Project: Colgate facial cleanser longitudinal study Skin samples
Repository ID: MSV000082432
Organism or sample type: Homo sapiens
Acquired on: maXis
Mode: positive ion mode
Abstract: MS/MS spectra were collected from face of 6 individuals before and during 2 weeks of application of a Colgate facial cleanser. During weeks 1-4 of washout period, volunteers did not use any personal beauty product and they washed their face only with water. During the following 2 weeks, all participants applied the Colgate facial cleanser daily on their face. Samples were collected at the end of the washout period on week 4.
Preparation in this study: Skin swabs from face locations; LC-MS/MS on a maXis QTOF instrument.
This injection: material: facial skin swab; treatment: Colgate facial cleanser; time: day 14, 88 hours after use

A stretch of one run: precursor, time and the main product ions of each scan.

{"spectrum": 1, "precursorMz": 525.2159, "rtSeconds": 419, "mz_array": [445.2572, 525.2134, 255.2323, 313.1418, 446.2661, 401.2286, 249.0378, 522.3204, 375.2177, 443.2673, 319.1399, 509.4082, 148.1152, 178.9996, 523.2116, 295.1261, 211.0600, 178.1197], "intensity_array": [100, 43, 28, 21, 20, 11, 8, 7, 6, 6, 6, 6, 5, 5, 5, 5, 4, 4]}

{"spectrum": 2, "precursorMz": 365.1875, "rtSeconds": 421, "mz_array": [319.1563, 342.1711, 337.1671, 301.1452, 299.1292, 324.1630, 320.1588, 283.1356, 343.1724, 281.1169, 279.1009, 360.1836, 302.1467, 338.1701, 317.1583, 325.1678, 297.1130, 165.0348], "intensity_array": [100, 65, 32, 31, 28, 14, 14, 11, 10, 9, 6, 6, 6, 5, 5, 5, 5, 5]}

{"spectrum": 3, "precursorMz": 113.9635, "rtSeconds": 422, "mz_array": [113.9626], "intensity_array": [100]}

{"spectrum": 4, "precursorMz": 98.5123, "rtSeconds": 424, "mz_array": [98.5122, 87.0027], "intensity_array": [100, 13]}

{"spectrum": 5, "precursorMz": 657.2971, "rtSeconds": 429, "mz_array": [577.3408, 657.2903, 249.0442, 401.2337, 655.2956, 575.3462, 578.3301, 268.1903, 232.0301, 311.1757, 579.3361, 206.1066, 415.1508, 189.0058, 405.1985, 123.1213, 384.2115, 205.0124], "intensity_array": [100, 85, 22, 21, 21, 19, 17, 17, 17, 17, 17, 16, 16, 15, 15, 14, 14, 14]}

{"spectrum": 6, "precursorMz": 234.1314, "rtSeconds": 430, "mz_array": [187.9990, 164.9862, 189.8766, 188.0275, 209.9739, 179.0923, 81.0692, 170.9392, 163.9858, 185.9993, 150.9349, 125.1293, 113.9603, 174.9992, 188.9961, 221.2138], "intensity_array": [100, 57, 23, 19, 19, 19, 18, 18, 17, 16, 16, 15, 13, 13, 10, 5]}

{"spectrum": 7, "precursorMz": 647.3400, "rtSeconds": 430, "mz_array": [327.1623, 647.3429, 563.3717, 564.3811, 309.1481, 328.1615, 567.4509, 393.2946, 329.1656, 257.0864, 177.1148, 313.2752, 409.1969, 395.2343, 310.1450, 324.0771, 562.3782, 325.1562], "intensity_array": [100, 74, 59, 33, 31, 28, 19, 16, 12, 11, 11, 10, 9, 9, 9, 9, 8, 8]}

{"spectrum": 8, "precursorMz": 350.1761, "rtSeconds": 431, "mz_array": [327.1614, 328.1657, 307.1353, 309.1517, 325.1454, 350.1761, 329.1651, 308.1352, 326.1545], "intensity_array": [100, 15, 12, 8, 7, 4, 4, 4, 3]}

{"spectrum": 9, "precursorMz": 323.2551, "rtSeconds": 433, "mz_array": [323.2531, 321.2370, 277.2181, 309.1476, 257.0840, 155.1423, 299.1227, 237.2279, 149.9702, 117.0648, 296.2279, 108.0934, 111.0419, 105.0683, 278.2234, 161.1373, 149.0137, 169.1456], "intensity_array": [100, 62, 18, 18, 17, 16, 14, 13, 12, 12, 12, 12, 12, 10, 10, 10, 10, 9]}

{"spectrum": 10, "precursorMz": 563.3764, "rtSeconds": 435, "mz_array": [327.1609, 563.3734, 309.1515, 328.1632, 307.1327, 281.2453, 215.0369, 325.1684, 310.1535, 561.3891, 308.1374, 326.1647, 305.1221, 229.0495, 329.1768, 561.3531], "intensity_array": [100, 64, 25, 20, 13, 11, 8, 6, 5, 5, 4, 4, 3, 3, 3, 3]}

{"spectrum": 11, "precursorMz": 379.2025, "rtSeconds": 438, "mz_array": [333.1714, 356.1894, 313.1459, 315.1642, 357.1963, 351.1810, 338.1802, 334.1798, 295.1355, 297.1499, 311.1323, 294.1263, 359.3075, 167.0414, 163.0308, 355.1898, 163.1447, 279.1163], "intensity_array": [100, 46, 43, 35, 29, 28, 17, 16, 13, 12, 10, 9, 8, 8, 8, 7, 7, 7]}

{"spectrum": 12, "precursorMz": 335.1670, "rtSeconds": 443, "mz_array": [335.1654, 333.1555, 333.2366, 333.2856, 241.0620, 315.2728, 227.0570, 331.1311, 283.0917, 316.2652, 255.0726, 281.0945, 172.1277, 177.1673, 297.2587, 227.1750, 203.0585, 255.0942], "intensity_array": [100, 15, 8, 6, 5, 4, 3, 3, 3, 3, 3, 3, 3, 2, 2, 2, 2, 2]}

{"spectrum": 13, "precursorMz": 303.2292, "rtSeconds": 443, "mz_array": [303.2274, 259.2436, 275.1625, 283.0937, 283.2091, 194.1047, 273.1752, 283.2697, 136.9845, 249.1776, 299.1852, 205.2010, 174.9575], "intensity_array": [100, 19, 9, 7, 7, 7, 5, 5, 5, 5, 5, 5, 2]}

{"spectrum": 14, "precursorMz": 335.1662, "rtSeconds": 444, "mz_array": [335.1662, 333.1633, 255.0766, 333.2430, 179.0549, 333.2856, 263.0696, 203.1538, 186.1391, 109.1071, 300.1024, 203.0177, 317.2157, 310.9322, 215.1823, 313.1486, 150.9814, 213.1188], "intensity_array": [100, 30, 25, 21, 17, 14, 14, 13, 12, 11, 10, 10, 9, 9, 9, 8, 8, 8]}

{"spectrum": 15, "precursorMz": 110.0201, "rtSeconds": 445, "mz_array": [100.9506, 77.9987, 110.0207, 99.0136, 87.0022, 82.9375, 99.9484, 98.0155], "intensity_array": [100, 57, 47, 46, 43, 42, 39, 27]}

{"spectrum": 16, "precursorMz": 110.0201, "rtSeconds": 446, "mz_array": [99.0124, 87.0086, 100.9477, 82.9398, 81.9371, 92.9005, 87.0458], "intensity_array": [100, 48, 38, 20, 16, 14, 7]}

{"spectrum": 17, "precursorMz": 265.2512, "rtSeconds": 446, "mz_array": [249.0544, 158.0163, 245.2224, 224.9715, 219.2076, 248.2438, 263.2292, 184.9939, 247.1663, 258.2026, 219.0285, 225.0479, 161.9332, 246.2284], "intensity_array": [100, 89, 83, 82, 80, 65, 65, 63, 60, 58, 52, 35, 28, 23]}

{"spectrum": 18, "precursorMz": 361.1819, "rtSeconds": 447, "mz_array": [361.1838, 341.1750, 224.0477, 359.2567, 163.0773, 327.2929, 359.3022, 205.0294, 199.1357, 339.1588, 339.1898, 179.0949, 233.1083, 318.1545, 303.2444, 125.1222, 315.2370, 235.1727], "intensity_array": [100, 74, 26, 20, 19, 15, 14, 14, 12, 12, 11, 11, 11, 10, 10, 10, 10, 10]}

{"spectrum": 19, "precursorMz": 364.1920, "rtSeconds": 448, "mz_array": [341.1761, 342.1786, 215.0380, 321.1520, 364.1931, 179.0518, 193.0645, 339.1665, 323.1612, 233.0951, 251.0716, 327.2861], "intensity_array": [100, 11, 9, 8, 7, 6, 4, 4, 4, 3, 3, 3]}

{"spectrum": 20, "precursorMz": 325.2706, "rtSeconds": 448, "mz_array": [325.2687, 177.1631, 263.2390, 233.0974, 165.1318, 167.1457, 285.2755, 307.2717, 227.1962, 245.2276, 131.0864, 224.2122, 95.0873, 277.2144, 197.0250, 237.0638, 155.0099, 284.2904], "intensity_array": [100, 9, 8, 7, 7, 6, 6, 6, 5, 5, 5, 5, 5, 4, 4, 4, 4, 4]}

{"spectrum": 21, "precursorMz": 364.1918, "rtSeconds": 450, "mz_array": [341.1766, 343.1786, 321.1459, 342.1787, 323.1662, 339.1599, 339.1807, 319.1328, 337.1494, 322.1537, 340.1803, 325.1680, 364.1920, 215.0316, 236.0429, 151.0208, 269.0957, 227.0530], "intensity_array": [100, 11, 11, 11, 8, 7, 7, 7, 5, 4, 4, 4, 4, 4, 4, 3, 3, 3]}

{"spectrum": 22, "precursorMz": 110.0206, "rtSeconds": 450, "mz_array": [87.0029, 100.9479, 86.0022, 99.9475, 99.0142, 98.9473, 90.0053, 90.9446], "intensity_array": [100, 68, 45, 31, 30, 28, 28, 20]}

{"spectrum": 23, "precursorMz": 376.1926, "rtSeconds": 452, "mz_array": [353.1759, 354.1780, 165.0386, 335.1660, 376.1890, 239.0326, 193.0703, 352.1756, 336.1676, 205.0621, 124.0661, 149.0636, 337.1589, 355.1731, 97.0666, 172.9887, 197.0643, 160.9581], "intensity_array": [100, 28, 17, 15, 7, 6, 6, 5, 4, 4, 4, 4, 4, 4, 4, 4, 4, 4]}

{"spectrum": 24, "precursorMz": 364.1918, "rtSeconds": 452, "mz_array": [341.1753, 342.1797, 321.1505, 323.1652, 364.1969, 151.0205, 339.1779, 343.1741, 215.0329, 362.1801, 337.1706, 153.0364, 197.0276, 340.1879, 133.0991], "intensity_array": [100, 21, 11, 8, 8, 8, 6, 5, 5, 3, 3, 3, 3, 3, 3]}

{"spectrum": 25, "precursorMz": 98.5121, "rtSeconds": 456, "mz_array": [98.5127, 87.0018, 89.5043], "intensity_array": [100, 9, 8]}

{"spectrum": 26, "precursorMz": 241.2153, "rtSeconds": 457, "mz_array": [209.1910, 191.1744, 241.2186, 109.1035, 95.0878, 192.1778, 218.9592, 121.1005, 205.0012, 199.9925, 176.9561, 210.1881, 129.0941, 135.1166, 177.9415, 187.9972, 175.9472, 234.9789], "intensity_array": [100, 84, 71, 48, 44, 25, 23, 22, 19, 19, 18, 18, 18, 18, 15, 15, 15, 15]}

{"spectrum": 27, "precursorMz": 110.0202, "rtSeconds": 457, "mz_array": [99.0108, 98.9498, 100.9477, 91.9320, 102.9489, 89.9139], "intensity_array": [100, 63, 38, 28, 24, 9]}

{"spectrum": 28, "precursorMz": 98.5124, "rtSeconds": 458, "mz_array": [98.5124, 90.9468, 89.5083, 89.2659], "intensity_array": [100, 34, 27, 5]}

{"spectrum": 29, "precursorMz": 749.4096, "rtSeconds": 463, "mz_array": [749.4049, 746.5079, 629.4571, 745.5078, 747.4942, 745.5592, 669.5137, 747.5379, 631.4679, 283.1075, 408.2792, 325.2858, 331.1449, 647.4396, 185.1144, 645.4417, 617.2520, 219.1712], "intensity_array": [100, 15, 8, 7, 5, 5, 3, 3, 2, 2, 1, 1, 1, 1, 1, 1, 1, 1]}

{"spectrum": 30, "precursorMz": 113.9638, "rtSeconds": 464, "mz_array": [113.9636, 90.9467], "intensity_array": [100, 13]}

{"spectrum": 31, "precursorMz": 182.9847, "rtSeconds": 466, "mz_array": [159.9687, 141.9647, 177.9763, 131.9734, 113.9614, 156.9830, 137.0468, 95.0574, 137.0923, 138.0674, 97.9719, 114.9463, 142.1015, 177.9556], "intensity_array": [100, 29, 26, 22, 22, 12, 12, 10, 10, 10, 9, 9, 8, 7]}

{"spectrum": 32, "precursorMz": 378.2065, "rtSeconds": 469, "mz_array": [355.1903, 356.1924, 335.1682, 357.1955, 337.1849, 353.1896, 354.1934, 185.0949, 237.0129, 254.9328, 263.1596, 336.1735], "intensity_array": [100, 20, 13, 12, 9, 7, 4, 4, 3, 3, 3, 3]}

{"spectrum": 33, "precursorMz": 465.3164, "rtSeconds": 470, "mz_array": [465.3179, 407.3311, 355.1937, 171.1185, 122.0987, 176.9842, 229.0546, 237.0756, 354.1779, 109.0997, 347.1790, 378.1880, 233.1778, 279.2302, 463.3186, 163.1136, 155.1138, 337.1774], "intensity_array": [100, 16, 11, 8, 7, 6, 6, 6, 6, 6, 6, 6, 6, 6, 6, 5, 5, 5]}

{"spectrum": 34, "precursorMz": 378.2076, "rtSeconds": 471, "mz_array": [355.1931, 356.1989, 378.2066, 341.3071, 215.0385, 353.1938, 285.1296, 337.1724, 189.0029, 193.0643, 335.1660, 116.9475, 195.0115, 235.0380, 273.0869, 250.1373, 179.1400, 283.1047], "intensity_array": [100, 38, 13, 10, 8, 7, 7, 6, 6, 6, 5, 5, 5, 5, 5, 5, 5, 5]}

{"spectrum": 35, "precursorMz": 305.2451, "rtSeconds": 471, "mz_array": [305.2434, 263.1960, 289.1668, 223.0638, 263.0815, 212.2369, 299.8842], "intensity_array": [100, 22, 17, 13, 9, 6, 3]}

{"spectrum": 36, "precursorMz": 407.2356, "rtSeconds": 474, "mz_array": [343.1908, 341.1710, 321.1596, 361.2022, 362.2032, 379.2177, 384.2135, 365.1989, 345.2111, 323.1614, 339.1698, 349.1866, 387.2492, 344.1992, 279.1025, 363.2105, 370.2152, 175.1513], "intensity_array": [100, 96, 89, 87, 68, 58, 46, 37, 32, 31, 28, 26, 25, 24, 23, 22, 22, 22]}

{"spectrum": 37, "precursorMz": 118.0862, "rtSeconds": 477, "mz_array": [118.0870, 117.9581, 116.9728, 117.8188], "intensity_array": [100, 17, 9, 3]}

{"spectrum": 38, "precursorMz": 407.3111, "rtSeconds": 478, "mz_array": [407.3146, 361.2187, 323.1697, 365.2026, 364.1979, 363.2061, 379.2116, 325.1796, 343.2051, 367.1880, 405.3254, 366.2034, 181.0513, 95.0554, 227.0457, 225.0168, 240.0362, 202.0183], "intensity_array": [100, 14, 10, 10, 9, 8, 7, 6, 6, 5, 5, 5, 5, 5, 5, 4, 4, 4]}

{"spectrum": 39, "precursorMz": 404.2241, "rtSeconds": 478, "mz_array": [363.1991, 381.2069, 364.2033, 361.1898, 382.2199, 379.1984, 186.0065, 163.0037, 332.1350, 183.0018, 377.1909, 181.0500, 326.3137, 233.0506, 215.0368, 217.1879, 259.1014, 241.0611], "intensity_array": [100, 34, 30, 20, 18, 17, 11, 11, 11, 10, 10, 10, 10, 9, 9, 9, 9, 8]}

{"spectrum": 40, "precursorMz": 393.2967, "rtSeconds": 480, "mz_array": [393.2948, 369.2069, 370.2099, 350.2126, 391.3177, 329.1697, 313.0714, 214.9973, 243.0585, 255.2635, 327.1553, 165.0333, 269.1123, 119.0852, 150.0232, 346.1050, 375.2373, 211.1678], "intensity_array": [100, 58, 16, 13, 12, 11, 9, 8, 7, 7, 7, 7, 7, 6, 6, 6, 6, 6]}

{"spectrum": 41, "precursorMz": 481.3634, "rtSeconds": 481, "mz_array": [481.3680, 479.3691, 223.1259, 479.3447, 316.1421, 163.1075, 478.3565, 349.2714, 177.0863, 168.1364, 126.0933, 193.0712, 87.0436, 211.0934, 236.0053, 270.1385, 426.1992, 438.1549], "intensity_array": [100, 41, 34, 22, 15, 14, 14, 13, 13, 13, 12, 12, 11, 11, 11, 11, 10, 9]}

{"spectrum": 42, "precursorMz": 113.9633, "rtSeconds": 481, "mz_array": [113.9633, 90.9507], "intensity_array": [100, 38]}

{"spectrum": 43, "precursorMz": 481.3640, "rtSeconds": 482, "mz_array": [481.3651, 479.3311, 479.3663, 223.1295, 463.4005, 280.1805, 479.2721, 139.1052, 381.2827, 189.1252, 265.1682, 464.4075, 182.0912, 137.0970, 260.1157, 243.2254, 353.2318, 90.0598], "intensity_array": [100, 23, 18, 9, 9, 6, 6, 5, 5, 4, 4, 4, 4, 4, 4, 4, 4, 4]}

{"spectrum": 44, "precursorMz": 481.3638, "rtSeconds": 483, "mz_array": [481.3640, 479.3271, 478.3687, 463.3947, 183.0974, 479.2669, 323.9661, 371.9735, 312.2980, 275.0572, 161.1239, 117.0904, 239.1657, 396.1878, 217.1245, 271.2286, 251.2035, 427.3912], "intensity_array": [100, 22, 8, 7, 7, 6, 6, 6, 6, 5, 5, 4, 4, 4, 4, 4, 4, 4]}

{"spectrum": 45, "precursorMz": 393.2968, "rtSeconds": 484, "mz_array": [393.2967, 369.2063, 368.2171, 202.1237, 281.1642, 352.1999, 349.1847, 371.2002, 370.2136, 203.0164, 111.1126, 172.9899, 372.1849, 372.2227, 91.0518, 140.1500, 228.9480, 285.1537], "intensity_array": [100, 60, 9, 8, 8, 7, 6, 6, 6, 6, 6, 6, 6, 5, 5, 5, 5, 5]}

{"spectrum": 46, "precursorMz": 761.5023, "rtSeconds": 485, "mz_array": [761.5033, 703.4838, 759.4949, 758.5177, 397.3216, 184.0705, 335.2132, 432.3134, 191.1486, 291.2123, 625.5118, 704.4761, 419.2319, 432.2677, 409.3746, 324.9932, 363.1691, 759.5435], "intensity_array": [100, 11, 10, 8, 7, 6, 6, 6, 6, 6, 6, 6, 5, 5, 5, 5, 5, 5]}

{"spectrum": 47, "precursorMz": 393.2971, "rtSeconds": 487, "mz_array": [393.2935, 246.2331, 369.2127, 95.0862, 375.3543, 306.2809, 255.1284, 263.1607, 391.3051, 383.3674, 276.0179, 237.1558, 328.3170, 391.2053, 213.0690, 264.0607, 336.1227, 251.0483], "intensity_array": [100, 9, 8, 7, 7, 6, 6, 6, 6, 5, 5, 5, 4, 4, 4, 3, 3, 3]}

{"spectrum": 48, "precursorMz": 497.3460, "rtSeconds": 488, "mz_array": [497.3411, 495.3400, 439.3384, 346.2282, 242.2873, 213.0858, 327.2015, 247.0924, 459.1414, 129.0566, 231.0745, 293.1715, 195.9819, 251.1521, 419.3634, 143.1384, 124.0856, 177.1114], "intensity_array": [100, 3, 2, 2, 2, 2, 1, 1, 1, 1, 1, 1, 1, 1, 1, 1, 1, 1]}

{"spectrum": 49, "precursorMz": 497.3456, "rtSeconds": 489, "mz_array": [497.3448, 495.3262, 397.2135, 495.2342, 133.0937, 305.2367, 135.1180, 154.0558, 495.1846, 262.2498, 275.2727, 411.1331, 288.0038, 264.2482, 225.0710, 252.2655, 494.4544, 161.0989], "intensity_array": [100, 13, 13, 12, 11, 10, 9, 9, 9, 9, 9, 9, 9, 8, 8, 8, 8, 8]}

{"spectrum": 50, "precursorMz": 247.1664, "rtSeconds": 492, "mz_array": [124.0860, 247.1689, 165.1092, 125.0884, 95.0850, 181.1587], "intensity_array": [100, 72, 22, 13, 13, 4]}

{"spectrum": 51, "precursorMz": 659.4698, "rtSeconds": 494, "mz_array": [659.4613, 657.4309, 657.4761, 406.2397, 234.1809, 173.1270, 127.1447, 410.2421, 171.1109, 656.5297, 377.2213, 115.1113, 243.8986, 640.5526, 262.0695, 259.2087, 159.1167, 221.1356], "intensity_array": [100, 53, 51, 36, 30, 29, 29, 28, 26, 25, 24, 24, 23, 23, 23, 22, 22, 22]}

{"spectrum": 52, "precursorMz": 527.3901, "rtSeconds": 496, "mz_array": [527.3910, 273.1831, 203.1783, 525.3525, 525.4332, 509.4297, 348.0978, 355.2606, 263.2023, 237.1824, 279.1501, 332.2890, 239.1455, 225.1130, 179.1147, 507.4108, 299.0572, 494.3942], "intensity_array": [100, 15, 12, 12, 12, 11, 11, 10, 9, 8, 8, 8, 8, 8, 8, 8, 7, 7]}

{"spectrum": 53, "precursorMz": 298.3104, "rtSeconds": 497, "mz_array": [257.2415, 141.1664, 113.1335, 238.2369, 137.1301, 234.9766, 155.1750, 259.2477, 251.2125, 239.2757, 279.2369, 229.2164, 207.0941, 237.0634, 279.2112, 199.9733, 183.2103], "intensity_array": [100, 46, 29, 27, 24, 24, 21, 21, 21, 18, 18, 15, 13, 13, 12, 11, 6]}

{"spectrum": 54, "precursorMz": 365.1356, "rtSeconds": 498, "mz_array": [365.1400, 363.1874, 253.0662, 251.0412, 243.1037, 279.1971, 317.1903, 273.0581, 238.1067, 165.1257, 223.1984, 304.1975, 209.0832, 213.0756, 253.0905], "intensity_array": [100, 12, 9, 8, 7, 7, 7, 6, 5, 5, 5, 5, 5, 4, 4]}

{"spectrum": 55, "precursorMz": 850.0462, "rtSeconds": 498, "mz_array": [807.9995, 850.0471, 675.9724, 809.0042, 847.5798, 319.9378, 299.9230, 676.9830, 250.9073, 543.9618, 371.9315, 391.9325, 298.1314, 530.4395, 247.0073, 471.9801, 217.1236, 467.3833], "intensity_array": [100, 60, 27, 24, 19, 14, 12, 9, 9, 9, 8, 8, 7, 7, 7, 7, 7, 7]}

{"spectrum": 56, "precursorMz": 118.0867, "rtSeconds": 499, "mz_array": [118.0877, 98.9507, 108.9486], "intensity_array": [100, 27, 10]}

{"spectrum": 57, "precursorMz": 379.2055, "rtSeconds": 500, "mz_array": [379.2065, 174.0068, 234.9931, 200.0612, 215.0822, 236.9919, 101.0608, 276.0154, 176.0079, 255.1356, 287.2671, 359.2526, 215.9884, 227.0436, 278.0064, 202.0591, 97.1028, 165.0956], "intensity_array": [100, 16, 7, 6, 6, 6, 5, 5, 5, 4, 4, 4, 4, 4, 4, 4, 4, 4]}

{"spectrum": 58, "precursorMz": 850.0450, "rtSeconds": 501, "mz_array": [808.0057, 850.0533, 847.5724, 675.9841, 809.0203, 846.5731, 299.9367, 135.0637, 431.9512, 223.0610, 297.9308, 750.5641, 184.1131, 225.9332, 676.0364, 359.9477, 563.9655, 371.1670], "intensity_array": [100, 25, 17, 10, 8, 7, 7, 7, 6, 6, 6, 6, 5, 5, 5, 5, 4, 4]}

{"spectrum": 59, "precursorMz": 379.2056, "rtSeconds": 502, "mz_array": [379.2026, 377.3076, 109.0977, 192.0032, 174.9678, 202.0596, 256.8756, 337.1595, 255.0853, 236.9855, 238.0790, 278.0237, 242.0740, 257.2419, 332.2862, 276.0109, 300.0219, 309.1306], "intensity_array": [100, 25, 13, 12, 10, 10, 10, 10, 10, 9, 9, 8, 8, 8, 7, 6, 6, 6]}

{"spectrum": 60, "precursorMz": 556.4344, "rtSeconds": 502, "mz_array": [556.4336, 308.2219, 334.2759, 236.1989, 119.0842, 554.3948, 95.0828, 166.0918, 125.0612, 161.0937, 336.2741, 186.1107, 135.0991, 253.2894, 523.4439, 187.1430, 346.0984, 254.2529], "intensity_array": [100, 28, 10, 7, 7, 6, 6, 6, 6, 6, 6, 6, 5, 5, 5, 5, 5, 5]}

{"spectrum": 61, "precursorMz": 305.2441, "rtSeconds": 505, "mz_array": [305.2437, 255.8747, 249.1509, 241.1911, 137.1388, 169.0884, 236.1293, 207.1476, 249.1032, 247.1564], "intensity_array": [100, 29, 23, 16, 15, 14, 14, 12, 12, 4]}

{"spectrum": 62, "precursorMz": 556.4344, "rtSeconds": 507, "mz_array": [240.1633, 553.4030, 174.1347, 145.9935, 149.0252, 169.0463, 538.4846, 164.0813, 413.2698, 278.2251, 402.3422, 481.2332, 178.1588, 514.2684, 123.9544, 223.0687, 505.3266, 297.2568], "intensity_array": [100, 77, 71, 70, 70, 69, 64, 63, 62, 59, 56, 56, 56, 56, 54, 50, 49, 48]}

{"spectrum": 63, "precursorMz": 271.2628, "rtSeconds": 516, "mz_array": [271.2599, 226.8987, 200.1138, 210.0617, 230.1081, 229.2156], "intensity_array": [100, 20, 19, 17, 16, 5]}

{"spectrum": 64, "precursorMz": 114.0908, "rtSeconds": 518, "mz_array": [114.0904, 113.1069, 113.9621], "intensity_array": [100, 16, 11]}

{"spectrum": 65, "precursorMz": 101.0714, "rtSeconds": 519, "mz_array": [101.0719, 82.9374], "intensity_array": [100, 13]}

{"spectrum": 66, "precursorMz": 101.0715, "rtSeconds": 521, "mz_array": [101.0727, 100.9492, 100.1094, 100.0571, 101.1046], "intensity_array": [100, 40, 34, 18, 3]}

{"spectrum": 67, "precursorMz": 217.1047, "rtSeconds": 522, "mz_array": [217.1055, 217.1965, 216.0966, 216.1576, 216.1297, 216.2182], "intensity_array": [100, 20, 16, 13, 10, 8]}

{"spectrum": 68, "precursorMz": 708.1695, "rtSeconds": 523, "mz_array": [708.1685, 337.1048, 255.2339, 579.9860, 447.1159, 87.0468, 365.1414, 393.2900, 181.0781, 445.1169, 706.5364, 706.6057, 706.1275, 361.0367, 356.0612, 372.0982, 169.0860, 291.2189], "intensity_array": [100, 45, 21, 20, 14, 12, 10, 9, 8, 8, 7, 7, 7, 7, 7, 7, 7, 7]}

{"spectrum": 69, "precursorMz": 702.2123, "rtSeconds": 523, "mz_array": [371.1019, 299.0600, 355.0669, 285.0108, 359.0297, 445.1216, 429.0857, 225.0421, 356.0691, 223.0629, 357.0643, 372.0969, 281.0517, 700.5567, 373.0865, 300.0507, 297.0836, 699.4698], "intensity_array": [100, 61, 59, 42, 39, 36, 29, 25, 25, 24, 24, 19, 19, 18, 16, 16, 14, 14]}

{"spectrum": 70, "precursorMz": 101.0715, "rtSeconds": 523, "mz_array": [101.0723, 82.9387], "intensity_array": [100, 12]}

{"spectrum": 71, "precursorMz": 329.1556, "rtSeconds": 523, "mz_array": [329.1599, 229.1079, 177.0927, 269.1735, 247.2497, 98.9844, 268.2566, 105.0697, 286.2748, 176.9397, 183.1005, 293.1983, 165.1135, 207.1144, 318.6697], "intensity_array": [100, 25, 19, 18, 17, 13, 13, 13, 11, 10, 9, 9, 8, 8, 4]}

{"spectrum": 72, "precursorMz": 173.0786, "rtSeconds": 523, "mz_array": [173.0768, 172.1686, 172.0647, 172.0974, 173.1048, 173.1319, 173.1624], "intensity_array": [100, 43, 21, 21, 15, 4, 4]}

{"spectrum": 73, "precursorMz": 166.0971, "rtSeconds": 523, "mz_array": [124.0854, 142.9761], "intensity_array": [100, 23]}

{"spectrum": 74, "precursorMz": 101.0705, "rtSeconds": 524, "mz_array": [101.0699, 82.9367], "intensity_array": [100, 20]}
